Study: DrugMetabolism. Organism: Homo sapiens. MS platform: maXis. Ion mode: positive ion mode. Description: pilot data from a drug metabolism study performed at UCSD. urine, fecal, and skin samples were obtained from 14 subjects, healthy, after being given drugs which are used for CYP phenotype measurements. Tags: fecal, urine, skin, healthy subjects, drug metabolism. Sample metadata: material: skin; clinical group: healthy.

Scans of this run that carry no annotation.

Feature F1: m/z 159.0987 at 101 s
strong (>30%): 141.088
medium (5-30%): 81.065 97.060 124.998 132.961 139.056 153.950 159.100
weak (<5%): 85.022 97.968 108.991 116.966 123.042 135.935 141.058

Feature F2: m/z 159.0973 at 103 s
strong (>30%): 141.087
medium (5-30%): 97.059 106.986 113.091 123.075 124.993 128.946 159.098
weak (<5%): 81.062 99.074 101.057 106.027 127.024 129.085 135.939 141.015 141.953 145.969 146.960 147.040 157.095

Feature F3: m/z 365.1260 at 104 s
strong (>30%): 181.083 243.085
medium (5-30%): 134.995 141.089 174.014 182.056 207.057 208.092 209.072 210.080 211.084 239.125 241.075 253.908 279.897 304.091 307.097 321.019 327.010 328.176 335.867 341.996

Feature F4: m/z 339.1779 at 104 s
strong (>30%): 181.081 337.105
medium (5-30%): 183.096
weak (<5%): 100.980 141.086 150.061 169.082 182.081 199.052 200.042 212.049 215.053 228.168 235.095 235.988 236.941 238.051 245.094 246.071 255.026 257.125 263.084 291.030 307.012 315.221 320.175 329.066

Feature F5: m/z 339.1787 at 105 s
strong (>30%): 181.080 337.104
medium (5-30%): 182.087 183.094
weak (<5%): 171.106 180.090 204.067 221.115 222.083 223.058 227.020 227.939 233.071 237.046 244.094 245.038 261.078 275.050 279.077 295.061 327.043

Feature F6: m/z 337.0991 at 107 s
strong (>30%): 181.081
weak (<5%): 182.088 183.094 187.077 270.072 276.964 279.164 299.068 315.058 319.120 335.182

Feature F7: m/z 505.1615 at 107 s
strong (>30%): 154.092 162.059 183.067 215.061 233.033 236.117 250.002 309.951 330.072 334.020 337.101 343.103 346.948 347.064 350.957 353.013 354.404 369.054 375.048 388.124 409.142 414.865 466.904

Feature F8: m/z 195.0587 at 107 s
strong (>30%): 195.060
medium (5-30%): 107.076 145.021 153.051 170.046 181.092 183.024

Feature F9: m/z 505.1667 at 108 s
strong (>30%): 505.167
medium (5-30%): 138.063 149.026 149.056 167.067 172.994 226.025 262.111 267.108 294.997 297.129 318.056 326.978 333.995 337.103 340.114 345.002 349.010 351.122 353.119 364.925 392.976 397.893 404.018 406.076 407.853 458.985 473.134
weak (<5%): 309.175

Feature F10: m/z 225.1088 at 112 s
strong (>30%): 225.109
medium (5-30%): 185.042 194.077 203.055 223.092
weak (<5%): 81.064 83.016 113.000 126.945 137.020 167.064 183.035 183.061 187.079 190.126 191.111 192.061 209.154 209.187

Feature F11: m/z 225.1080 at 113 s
strong (>30%): 225.109
medium (5-30%): 135.071 180.118 197.115 204.242 207.065 214.035
weak (<5%): 82.057 150.029 162.097 185.069 187.027 189.123 195.040 195.060 203.055 207.103 221.027

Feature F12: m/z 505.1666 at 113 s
strong (>30%): 505.168
medium (5-30%): 183.068 265.072 335.096 337.104
weak (<5%): 123.037 137.054 164.919 181.053 201.146 209.116 221.086 229.039 247.133 265.106 265.137 267.120 276.077 281.057 285.077 295.115 299.047 309.128 320.084 331.107 338.878 346.017 405.179 418.120 420.107 430.080 437.123 445.162 474.265 502.158 503.145

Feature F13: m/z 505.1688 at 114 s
strong (>30%): 343.112 505.169
medium (5-30%): 125.055 138.061 145.026 163.063 248.045 253.052 253.067 257.135 265.068 265.140 267.091 273.104 282.957 285.062 288.147 292.961 295.151 297.131 297.172 303.096 324.025 337.103 347.159 360.021 366.076 393.992 413.094 426.100 435.438 439.094 457.152 477.099 485.103
weak (<5%): 344.042

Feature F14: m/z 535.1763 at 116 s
strong (>30%): 337.106 535.179
medium (5-30%): 104.068 163.080 167.046 183.102 198.086 225.111 264.125 265.030 268.126 276.041 290.062 295.109 297.126 303.083 334.125 338.108 354.951 365.140 376.012 385.067 386.105 390.060 406.938 407.980 414.154 416.106 421.102 427.657 435.119 436.970 447.208 475.982 493.297 533.661

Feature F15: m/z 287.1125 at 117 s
strong (>30%): 287.112
medium (5-30%): 87.037 115.068 159.063 199.043 212.123 219.069 221.046 223.999 226.105 260.115 263.071 267.985 285.197
weak (<5%): 109.096 147.039 198.004 234.069 241.066 260.092 268.183 269.134 277.112

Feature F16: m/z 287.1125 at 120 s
strong (>30%): 287.113
medium (5-30%): 115.071 136.046 199.057 252.084 255.050 285.108 285.164
weak (<5%): 129.051 146.969 154.039 171.038 183.073 183.101 198.036 226.042 234.063 240.059 243.085 244.110 265.056 267.160 268.150 273.073

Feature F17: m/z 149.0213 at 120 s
strong (>30%): 81.063 105.030 124.025 132.083 133.025 134.055 142.051 147.022 149.018
medium (5-30%): 123.078

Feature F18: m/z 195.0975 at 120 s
strong (>30%): 195.096
medium (5-30%): 89.056 105.024 123.079 131.084 134.083 144.039 145.031 151.094 153.051 153.940 159.083 167.029 177.092 178.085 179.105 180.054
weak (<5%): 125.093 138.065

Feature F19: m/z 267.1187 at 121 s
strong (>30%): 93.065 99.040 131.965 134.093 147.074 150.061 157.035 165.089 174.081 175.051 202.885 209.024 209.075 210.103 219.051 227.010 228.005 231.026 250.126 251.188 252.081 257.069

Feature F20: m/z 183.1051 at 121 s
strong (>30%): 123.076 125.056 147.078 165.091
medium (5-30%): 74.943 93.064 95.047 95.079 96.967 97.054 97.095 109.058 109.095 110.064 112.956 119.081 124.083 126.061 127.072 133.027 135.938 137.090 139.109 139.999 140.935 141.096 146.042 149.983 152.037 155.110 157.086 159.959 164.112 167.097 175.991 181.050

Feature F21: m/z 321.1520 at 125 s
strong (>30%): 303.140 321.151
medium (5-30%): 304.147
weak (<5%): 89.014 97.060 151.027 158.082 161.086 163.070 174.106 175.023 179.064 183.025 199.076 216.063 220.082 221.096 223.139 233.066 244.060 251.070 254.072 255.062 257.064 262.114 274.081 277.094 282.063 285.068 291.079 302.118 303.851 305.118 305.148 319.129 319.185

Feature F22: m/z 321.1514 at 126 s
strong (>30%): 303.141 321.151
medium (5-30%): 319.138
weak (<5%): 127.034 127.109 136.997 139.030 141.087 151.086 159.062 169.031 183.095 201.046 204.050 205.122 211.095 221.108 222.084 223.092 240.047 242.148 245.074 249.053 250.080 257.057 262.085 268.207 277.048 281.022 282.059 285.067 303.980 304.054 304.144 305.143 319.189

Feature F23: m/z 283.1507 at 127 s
strong (>30%): 283.148
medium (5-30%): 223.092 257.069
weak (<5%): 135.113 154.120 161.059 163.023 163.076 167.065 183.922 193.035 202.052 209.010 212.010 217.031 218.051 219.063 225.128 227.053 235.059 236.056 237.155 240.057 247.132 255.032 260.066 265.156 270.922 273.067 273.102 279.048

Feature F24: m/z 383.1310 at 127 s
strong (>30%): 183.100 223.091 383.131
medium (5-30%): 105.028 138.055 139.023 181.041 181.081 184.097 188.997 192.962 193.137 201.086 214.075 215.084 220.067 221.074 224.098 225.104 227.089 241.118 244.050 257.034 260.936 265.063 269.096 271.052 274.068 277.000 310.988 320.163 328.128 347.109
weak (<5%): 191.071 318.021 319.108

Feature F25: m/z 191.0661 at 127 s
strong (>30%): 191.066
medium (5-30%): 144.100 147.045 158.035 173.096

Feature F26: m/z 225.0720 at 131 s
strong (>30%): 225.070
medium (5-30%): 101.054 109.100 121.059 121.096 125.092 133.057 136.967 150.013 160.070 164.041 165.081 166.163 167.066 167.106 189.117 201.059 207.096 207.136 209.068 215.036 223.092
weak (<5%): 106.040 123.077 179.102 182.901 184.960 194.025 196.095 203.074 207.023

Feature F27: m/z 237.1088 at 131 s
strong (>30%): 237.108
medium (5-30%): 99.037 142.048 148.119 163.072 167.066 169.050 191.110 196.050 220.129
weak (<5%): 111.041 178.087 213.059

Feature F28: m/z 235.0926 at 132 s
strong (>30%): 235.093
medium (5-30%): 75.039 125.031 139.038 143.091 181.113 195.038 198.051 212.037 215.059 219.031 219.057
weak (<5%): 114.089 120.084 121.082 149.105 155.109 177.006 203.062 210.980 212.060 217.034 220.025

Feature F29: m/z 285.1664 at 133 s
strong (>30%): 285.167
medium (5-30%): 89.054 97.026 106.052 107.062 125.058 130.146 134.084 161.072 167.106 178.118 205.066 206.082 219.148 220.066 222.049 225.088 225.109 242.078 244.030 249.144 251.131 253.083 257.066 258.072 266.105 267.189 268.157 280.125 283.091 283.154
weak (<5%): 119.079 169.034 199.109 233.069 269.091

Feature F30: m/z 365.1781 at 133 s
strong (>30%): 365.178
medium (5-30%): 347.168
weak (<5%): 97.025 139.039 167.067 168.048 181.043 182.046 198.085 202.083 203.022 209.035 219.090 223.194 225.070 236.044 243.088 247.079 262.068 268.065 273.116 301.113 313.046 315.021 343.118 345.088 345.115 347.045 347.211 348.172 348.226 349.123 349.173 355.120 359.244 363.205

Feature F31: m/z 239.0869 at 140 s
strong (>30%): 163.073 165.085 239.085
medium (5-30%): 81.064 85.023 99.039 108.992 113.054 123.041 123.076 135.114 138.041 139.106 151.072 163.025 164.072 170.013 177.092 178.085 195.059 195.083 196.086 204.131 207.067 221.063 221.111 222.121

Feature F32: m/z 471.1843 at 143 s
strong (>30%): 471.184
medium (5-30%): 234.085 241.137 251.125 259.076 283.149 469.132
weak (<5%): 90.046 124.034 139.043 140.044 145.084 155.065 161.126 181.048 191.065 193.084 205.029 208.065 209.075 215.079 233.085 235.089 240.137 252.126 277.108 282.120 283.085 283.109 284.162 317.084 318.094 376.119 441.163 454.124 456.160

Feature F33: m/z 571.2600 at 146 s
strong (>30%): 209.115 227.126 245.137 263.148
medium (5-30%): 163.108 181.046 181.121 182.125 191.103 264.152 271.029 283.151 307.113
weak (<5%): 97.026 156.007 171.100 183.097 185.112 210.116 255.084 261.115 263.105 265.149 267.158 284.152 298.083 299.144 305.086 309.132 315.179 323.145 325.125 325.158 337.111 453.154 523.114

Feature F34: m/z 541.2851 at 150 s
strong (>30%): 541.283
medium (5-30%): 267.156 281.138 283.152 297.164 337.106 523.270 539.193
weak (<5%): 101.061 175.034 181.044 185.086 209.096 217.086 225.107 243.045 249.118 265.111 271.110 272.113 282.136 283.121 291.123 295.112 303.104 315.154 319.053 339.144 343.098 347.157 383.170 479.195 497.234 524.266 525.265 539.271

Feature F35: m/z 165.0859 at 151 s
strong (>30%): 165.086
medium (5-30%): 102.963 108.052 139.051 142.038 143.052 147.077 162.054 162.076
weak (<5%): 121.024 148.080

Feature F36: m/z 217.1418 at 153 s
strong (>30%): 217.141
medium (5-30%): 123.033 125.001 131.080 174.064 175.103 183.094 186.055 187.076 189.082 201.087
weak (<5%): 79.044 119.077 125.092 129.055 132.055 141.055 141.094 159.073 163.075 163.145 169.069 173.091 198.066 215.016

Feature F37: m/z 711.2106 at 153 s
strong (>30%): 711.212
medium (5-30%): 549.158 550.159
weak (<5%): 177.088 181.048 182.104 183.060 207.138 212.122 249.110 249.172 252.159 267.144 309.123 315.163 335.220 353.189 366.085 367.208 368.210 369.221 381.174 382.211 395.172 433.174 444.150 453.374 459.271 512.922 550.342 562.184 653.308 671.900 677.568 708.268 709.219

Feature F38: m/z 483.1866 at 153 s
strong (>30%): 205.086 207.098 267.157 268.159 303.122 481.260
medium (5-30%): 85.014 103.035 106.021 127.031 145.028 181.049 190.050 191.068 208.103 219.096 225.092 227.109 229.081 243.098 249.111 251.126 253.085 253.139 268.073 277.102 281.135 282.137 283.152 285.116 295.148 323.159 340.140 444.268 480.187 481.196

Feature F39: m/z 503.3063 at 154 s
strong (>30%): 89.053 133.082 177.109 221.140 265.144 503.313
medium (5-30%): 131.062 133.060 134.086 155.035 177.044 207.100 229.148 231.018 239.130 245.128 246.131 261.106 265.096 266.130 267.150 283.171 289.099 290.149 297.126 299.140 300.148 305.135 307.090 318.111 345.127 349.106 353.217 386.167 499.215 501.248

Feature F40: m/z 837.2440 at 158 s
strong (>30%): 285.019 287.018
medium (5-30%): 156.009 249.111 267.120 286.025 288.021
weak (<5%): 158.006 184.119 199.062 219.093 220.104 237.107 239.126 250.121 283.150 317.190 383.215 421.192 441.521 471.147 480.131 503.287 505.132 523.550 575.218 576.212 591.202 604.164 606.225 607.241 697.712 727.743 739.134 771.932 776.867
